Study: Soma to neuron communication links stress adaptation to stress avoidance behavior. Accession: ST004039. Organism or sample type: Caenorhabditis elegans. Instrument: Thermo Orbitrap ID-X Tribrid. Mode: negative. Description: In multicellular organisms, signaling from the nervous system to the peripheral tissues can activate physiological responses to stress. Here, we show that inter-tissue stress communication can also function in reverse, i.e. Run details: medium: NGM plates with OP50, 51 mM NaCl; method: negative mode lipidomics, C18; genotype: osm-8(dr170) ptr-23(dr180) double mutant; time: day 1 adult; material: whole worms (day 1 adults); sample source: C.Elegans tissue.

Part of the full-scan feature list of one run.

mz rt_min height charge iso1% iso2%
847.6531 15.29 1.4e7 1 50 15
571.4941 15.29 2.7e6 1 37 7
830.6354 15.29 2.5e6 1 48 15
770.6133 15.29 4.1e5 1 43 -
613.4864 15.29 4.0e5 1 44 -
730.5386 15.31 7.5e6 1 45 11
846.6217 15.34 3.0e6 1 56 15
700.5280 15.34 5.3e5 - - -
702.5436 15.42 2.6e6 1 43 11
687.5200 15.42 1.2e6 - - -
395.3892 15.44 5.8e6 1 27 4
726.5439 15.47 1.8e7 1 45 11
808.5465 15.47 6.9e5 1 51 13
800.5801 15.47 5.4e5 1 47 -
1454.0960 15.47 4.2e5 1 104 58
663.5203 15.49 6.7e5 1 52 -
718.5387 15.49 5.1e5 1 46 -
862.6612 15.52 2.3e6 1 52 17
752.5590 15.52 1.5e6 1 53 -
802.6399 15.52 5.7e5 1 56 14
688.5279 15.54 1.5e6 1 46 14
879.6796 15.54 6.8e5 1 52 17
555.5355 15.54 3.7e5 1 39 -
771.6347 15.57 1.0e6 1 53 14
754.5753 15.57 4.2e5 1 48 11
782.5696 15.59 5.5e5 1 56 15
872.6373 15.62 1.2e6 1 50 14
523.5093 15.62 4.8e5 1 39 -
745.5859 15.64 1.1e6 1 45 11
702.5424 15.64 1.0e6 - - -
794.5696 15.64 5.5e5 1 53 -
847.6253 15.64 4.2e5 - - -
701.5356 15.69 9.7e5 - - -
713.5358 15.75 2.7e6 - - -
770.5697 15.75 1.2e6 1 51 14
810.5622 15.75 8.3e5 1 47 11
741.3195 15.75 7.7e5 1 26 -
1458.1270 15.75 5.3e5 1 95 -
967.6952 15.75 4.5e5 1 57 -
728.5596 15.77 2.1e7 1 46 13
